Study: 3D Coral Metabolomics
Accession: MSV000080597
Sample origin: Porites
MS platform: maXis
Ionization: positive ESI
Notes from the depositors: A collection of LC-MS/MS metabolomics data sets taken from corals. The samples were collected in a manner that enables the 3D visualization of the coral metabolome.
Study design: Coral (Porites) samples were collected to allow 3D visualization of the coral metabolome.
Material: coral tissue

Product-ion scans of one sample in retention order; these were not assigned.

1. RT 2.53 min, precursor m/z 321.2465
m/e:
75.0053,91.0534,118.0401,119.0444,129.0384,139.0739,171.9532,194.1085,196.9688,197.9669,199.9668,203.0353,212.0238,240.8264,268.2689,276.8837,277.8878,278.8868
norm. int.:
9,21,10,13,10,9,9,11,13,100,13,12,9,9,10,29,25,18

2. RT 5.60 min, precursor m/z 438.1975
m/e:
79.0491,82.9418,100.0735,101.0603,119.0833,122.0210,131.0809,164.9294,171.1225,187.1077,190.8491,200.0692,280.8136,303.1208,306.7738,327.2243,400.2284,438.1970
norm. int.:
20,20,22,27,27,22,36,26,18,18,20,18,25,24,23,18,18,100

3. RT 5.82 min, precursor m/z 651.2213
m/e:
120.0006,149.0601,154.9244,159.0288,299.3305,321.2291,331.9230,335.2159,337.1045,337.1532,338.1079,343.1343,347.1486,349.0586,357.2958,417.0891,544.5790,565.1339
norm. int.:
12,9,12,12,12,9,9,12,100,13,19,9,9,10,11,10,9,10

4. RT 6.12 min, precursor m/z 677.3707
m/e:
80.9444,82.9436,152.0797,158.9961,219.0686,242.2844,244.0917,315.2835,337.1292,339.2934,503.8481,515.3161,516.3288,561.2963,567.7594,577.7019,675.3540,677.3694
norm. int.:
6,7,7,7,7,7,7,10,7,7,7,10,7,9,6,7,8,100

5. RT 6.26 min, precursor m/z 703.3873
m/e:
111.0876,118.0855,169.0539,172.0966,206.0090,266.2621,292.2539,359.3316,360.8442,389.2888,389.3163,474.9727,507.2096,532.1953,541.4018,627.2650,637.4924,703.3879
norm. int.:
8,9,10,8,8,9,10,8,10,9,8,9,9,9,9,9,9,100

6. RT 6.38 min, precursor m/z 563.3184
m/e:
80.9443,104.1078,135.1147,140.0741,142.0953,143.0851,174.1049,190.1680,220.9673,233.0937,245.2171,247.1883,283.2336,289.2536,337.0909,385.2784,420.3957,563.3201
norm. int.:
7,8,8,7,7,6,6,7,7,7,9,7,7,6,6,6,6,100

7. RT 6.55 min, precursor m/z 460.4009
m/e:
105.0681,115.0357,117.0723,134.0194,144.1035,147.0018,162.1093,248.8109,252.7892,252.9504,271.9604,298.0318,300.9593,303.1981,357.1866,443.1951,457.3676,460.4007
norm. int.:
14,12,13,12,14,13,15,11,15,11,12,15,13,15,14,11,12,100

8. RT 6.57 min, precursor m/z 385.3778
m/e:
82.0732,85.0882,98.9195,126.1350,144.0880,151.1496,161.0758,173.1411,216.1596,217.0724,217.0930,224.2030,255.1554,310.7557,317.2014,324.3235,326.3217,366.1573
norm. int.:
12,10,9,9,11,7,7,9,7,8,9,7,9,7,7,100,8,7

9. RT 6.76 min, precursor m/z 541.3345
m/e:
154.9417,230.0779,241.2151,254.8033,256.8222,277.1349,298.7976,310.7838,312.1310,337.1001,353.2006,364.2163,371.1726,373.1706,381.1268,427.1644,481.2313,541.3354
norm. int.:
5,7,5,5,6,5,5,7,5,5,6,7,7,5,7,5,5,100

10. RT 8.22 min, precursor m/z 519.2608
m/e:
112.8843,122.0961,130.0636,131.0903,133.0802,143.0832,263.1595,281.0476,331.1130,344.2333,363.1693,405.0038,419.2160,453.2164,463.4812,490.3763,517.6002,519.2628
norm. int.:
10,7,8,11,8,8,8,12,8,9,12,7,9,7,9,8,7,100

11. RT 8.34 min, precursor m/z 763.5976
m/e:
116.0738,164.9362,294.3511,332.8547,357.8713,359.8671,363.3978,402.2990,430.6953,432.6950,443.7065,490.6520,497.7367,546.6107,548.6093,606.5785,760.6205,763.6010
norm. int.:
22,20,22,23,25,23,22,30,66,30,24,37,24,21,25,24,25,100

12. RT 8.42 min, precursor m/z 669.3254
m/e:
129.0496,137.0441,177.0869,337.1548,355.0822,372.1959,564.2792,565.2788,566.2904,567.3712,568.2969,605.2725,606.2703,610.2944,637.3025,638.2958,667.3040,669.3282
norm. int.:
21,25,26,22,21,21,67,31,100,20,22,44,32,22,90,52,22,54

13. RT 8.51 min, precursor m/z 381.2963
m/e:
97.0698,105.0804,109.0626,110.0696,115.0742,123.0752,126.0101,137.0535,151.0776,167.0387,172.1227,173.1230,197.1279,230.9352,263.1983,264.2054,295.2212,339.1472
norm. int.:
11,9,10,9,9,8,11,13,15,9,9,8,9,10,100,13,11,10

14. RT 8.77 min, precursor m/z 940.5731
m/e:
176.0595,217.1487,236.1052,291.1877,302.0606,304.9974,366.3440,369.1649,389.1906,500.4911,518.4915,519.4984,532.6284,545.0339,569.6202,608.1260,664.5599,676.2913
norm. int.:
16,15,15,15,15,15,17,15,17,20,100,48,17,17,23,16,16,15

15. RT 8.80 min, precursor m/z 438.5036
m/e:
119.0835,164.9257,169.0204,173.1152,182.1489,191.0604,206.1175,213.1573,230.1446,238.0889,242.2848,251.1992,300.1189,313.2139,337.0275,394.0887,432.1878,438.5028
norm. int.:
19,20,11,12,12,13,9,9,10,9,11,13,7,11,10,18,10,100

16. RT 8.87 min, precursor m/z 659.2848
m/e:
135.0804,157.1196,241.1939,384.9596,509.1974,541.2167,542.2276,543.2250,574.1920,596.2460,599.2557,613.2209,627.2534,627.3004,628.2623,629.2703,630.2694,659.2847
norm. int.:
5,5,5,5,7,7,7,5,5,6,5,5,6,5,18,16,11,100

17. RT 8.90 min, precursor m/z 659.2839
m/e:
99.0838,125.9344,243.1706,276.2723,509.2065,528.1997,541.2110,542.2242,543.2385,543.3326,574.2155,604.0305,628.2626,628.3182,629.2624,630.2692,657.4769,659.2813
norm. int.:
7,7,7,10,8,11,9,10,9,7,7,7,45,7,9,7,7,100

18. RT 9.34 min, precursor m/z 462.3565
m/e:
146.0685,185.0067,188.1428,189.0026,190.0234,204.8383,205.0830,213.1575,216.9207,239.1730,241.1971,248.8514,295.2422,318.1269,323.1588,339.3061,341.9319,395.3014
norm. int.:
60,80,57,65,84,70,88,78,60,70,75,72,98,73,81,100,77,73

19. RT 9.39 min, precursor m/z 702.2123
m/e:
223.0636,225.0465,239.0939,283.0435,285.0076,297.0843,299.0632,342.0208,355.0699,356.0719,357.0696,360.0271,361.0457,371.0999,429.0833,430.1107,446.1267,685.1901
norm. int.:
49,17,16,15,32,18,29,16,100,49,23,16,16,35,26,15,16,16

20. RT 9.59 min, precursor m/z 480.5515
m/e:
109.0980,135.1151,147.0480,170.0326,184.8905,198.0588,227.0912,241.1447,243.8471,253.0411,256.2784,261.0966,294.0753,294.7302,309.1013,350.2005,423.2305,480.5472
norm. int.:
12,14,13,14,18,11,12,11,12,14,12,11,12,12,10,11,12,100

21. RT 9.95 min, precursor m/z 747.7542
m/e:
186.1197,233.0259,258.8256,367.7895,369.7781,370.7398,372.7396,374.7404,376.7351,425.7411,427.7404,428.7015,429.7299,430.6963,432.6935,480.7426,481.7066,483.7054
norm. int.:
23,20,22,24,38,23,66,100,36,65,38,37,22,59,40,20,30,29

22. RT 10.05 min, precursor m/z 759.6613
m/e:
254.8234,314.7813,370.7426,372.7408,376.7317,385.7618,428.7021,430.6894,432.6990,434.6898,488.6541,490.6501,492.6552,494.6515,544.6207,546.6077,546.6147,548.6097
norm. int.:
25,37,20,21,25,28,19,37,19,37,42,100,59,30,27,52,25,48

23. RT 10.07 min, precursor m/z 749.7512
m/e:
153.0796,254.8239,314.7730,330.7444,369.7831,371.7757,372.7432,374.7384,376.7380,378.7249,427.7401,429.7353,430.6980,431.7398,432.6986,434.6925,485.6965,486.6588
norm. int.:
15,22,16,14,16,25,38,20,17,18,43,19,100,22,40,30,16,18

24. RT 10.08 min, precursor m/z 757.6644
m/e:
189.0657,254.8257,256.8236,258.8174,372.7349,374.7373,376.7337,383.7495,430.6976,432.6943,434.6878,485.7050,486.6609,488.6579,490.6540,544.6171,546.6107,548.6083
norm. int.:
18,17,40,20,23,31,18,19,22,22,46,18,22,46,100,20,26,42

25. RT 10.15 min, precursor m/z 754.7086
m/e:
256.8210,312.7856,323.7968,370.7407,372.7428,374.7377,376.7332,428.7032,430.6955,432.6949,434.6927,483.7103,486.6619,487.6984,488.6581,490.6519,492.6528,544.6185
norm. int.:
28,22,21,27,32,32,51,23,97,58,51,25,27,25,100,57,38,22

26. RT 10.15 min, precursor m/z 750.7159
m/e:
256.8206,370.7448,372.7430,374.7347,376.7289,423.7448,427.7354,428.6976,429.7305,430.6967,432.6936,434.6902,482.7331,483.6985,485.7020,486.6573,487.6972,488.6573
norm. int.:
24,25,34,65,35,23,31,26,34,100,76,25,19,24,21,27,19,29

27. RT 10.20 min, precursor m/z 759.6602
m/e:
196.8657,254.8285,256.8190,372.7367,374.7368,428.6951,432.6953,434.6916,436.6874,486.6577,488.6597,490.6518,492.6541,494.6518,543.6597,544.6196,546.6131,550.6080
norm. int.:
14,21,19,23,18,21,23,31,21,23,32,100,29,18,14,14,36,25

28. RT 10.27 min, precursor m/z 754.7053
m/e:
254.8254,372.7332,430.6959,432.6932,434.6898,483.6989,485.6952,486.6570,487.6903,488.6533,489.6877,490.6514,540.6952,541.6625,543.6586,544.6160,545.6461,751.4676
norm. int.:
29,34,78,80,32,49,38,54,45,98,25,100,44,27,38,32,30,26

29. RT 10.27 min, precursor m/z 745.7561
m/e:
87.0801,228.9277,316.7777,367.7819,368.8212,369.7761,370.7420,371.7771,372.7386,374.7345,422.7870,423.7426,425.7374,427.7336,428.7025,430.6985,478.7430,480.7395
norm. int.:
11,11,18,44,15,40,21,31,100,28,41,15,35,32,37,15,14,17

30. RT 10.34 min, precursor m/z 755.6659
m/e:
190.0673,196.8652,212.8471,254.8286,256.8167,372.7332,374.7341,378.7331,428.6959,430.6978,431.7312,432.6941,434.6915,436.6878,485.7045,488.6581,490.6548,546.6180
norm. int.:
15,19,16,55,31,36,22,24,22,26,15,65,61,20,20,48,100,35
